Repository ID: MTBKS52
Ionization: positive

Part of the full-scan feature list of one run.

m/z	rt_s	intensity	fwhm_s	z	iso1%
341.896	1020	8.7e1	2	-	-
392.308	1020	7.3e1	3	-	-
212.203	1020	4.5e1	3	-	-
249.169	1020	3.9e1	4	-	-
221.171	1020	3.4e1	4	-	-
384.344	1020	3.2e1	3	-	-
352.321	1020	2.2e1	4	-	-
995.503	1020	2.2e1	3	-	-
376.315	1020	7.2e1	3	1	25
284.179	1020	6.8e1	6	-	-
1897.122	1020	6.6e1	4	1	70
1896.146	1020	6.3e1	4	-	-
431.320	1020	4.2e1	3	-	-
1127.476	1020	3.9e1	7	-	-
779.497	1020	2.5e1	5	-	-
1024.656	1020	2.4e1	5	-	-
975.536	1021	7.8e1	6	-	-
532.477	1021	2.5e1	3	-	-
621.434	1022	4.4e1	7	-	-
916.455	1022	2.9e1	7	-	-
575.414	1022	2.8e1	5	-	-
982.624	1022	2.1e1	8	-	-
625.518	1022	2.1e1	8	-	-
1066.560	1023	6.1e1	9	1	67
928.548	1023	5.4e1	8	-	-
1029.561	1023	4.3e1	4	-	-
628.567	1023	4.3e1	3	-	-
595.599	1023	4.1e1	5	-	-
1095.520	1023	2.9e1	5	-	-
1128.484	1023	2.4e1	8	-	-
547.491	1023	2.2e1	3	-	-
597.604	1023	2.2e1	4	-	-
848.494	1023	2.1e1	8	-	-
662.645	1023	6.2e1	3	-	-
574.523	1023	5.7e1	6	-	-
658.610	1023	4.6e1	4	-	-
615.524	1023	4.0e1	5	-	-
512.506	1023	3.8e1	2	-	-
1001.498	1023	3.6e1	8	-	-
587.522	1023	2.7e1	4	-	-
1163.524	1023	2.5e1	8	-	-
707.703	1023	2.3e1	4	-	-
1021.636	1023	2.1e1	6	-	-
674.646	1024	5.4e1	6	-	-
565.541	1024	5.1e1	7	-	-
666.675	1024	4.7e1	4	-	-
690.682	1024	4.6e1	5	-	-
888.497	1024	3.6e1	7	-	-
1024.640	1024	3.3e1	4	-	-
578.560	1024	8.1e1	8	-	-
413.262	1024	6.7e1	15	-	-
915.448	1024	6.6e1	8	-	-
635.613	1024	5.6e1	7	-	-
605.577	1024	5.4e1	3	-	-
680.681	1024	4.9e1	4	-	-
651.654	1024	4.7e1	7	-	-
625.638	1024	4.1e1	3	-	-
730.705	1024	3.7e1	8	-	-
643.582	1024	3.4e1	3	-	-
927.488	1024	3.3e1	8	-	-
929.547	1024	2.4e1	5	-	-
854.446	1025	9.0e1	7	1	32
646.622	1025	8.1e1	5	1	57
676.656	1025	6.7e1	6	-	-
652.668	1025	6.4e1	5	-	-
666.685	1025	4.4e1	4	-	-
1007.557	1025	4.3e1	8	-	-
553.545	1025	4.1e1	7	-	-
887.446	1025	3.7e1	6	-	-
717.686	1025	3.0e1	3	-	-
102.125	1025	3.0e1	6	-	-
976.545	1025	2.7e1	3	-	-
897.449	1025	2.6e1	6	-	-
595.584	1025	5.4e1	4	-	-
706.704	1025	5.2e1	5	-	-
601.538	1025	4.0e1	5	-	-
534.492	1025	3.9e1	5	-	-
545.475	1025	2.4e1	10	-	-
957.542	1026	7.5e1	7	-	-
576.541	1026	7.3e1	12	-	-
593.565	1026	6.1e1	7	-	-
579.560	1026	5.3e1	5	-	-
631.578	1026	4.3e1	11	-	-
827.400	1026	4.1e1	13	-	-
732.722	1026	3.6e1	8	-	-
522.501	1026	3.5e1	6	-	-
680.463	1026	2.5e1	4	-	-
869.458	1026	2.3e1	3	-	-
694.494	1026	8.7e1	5	1	48
526.524	1026	5.0e1	8	-	-
679.683	1026	4.3e1	5	-	-
551.527	1026	4.2e1	6	-	-
546.488	1026	3.9e1	8	-	-
659.621	1026	3.9e1	8	-	-
563.528	1026	3.8e1	8	-	-
700.668	1026	3.5e1	7	-	-
569.570	1026	3.4e1	7	-	-
887.460	1026	3.0e1	4	-	-
596.601	1027	8.3e1	9	-	-
690.672	1027	6.6e1	6	-	-
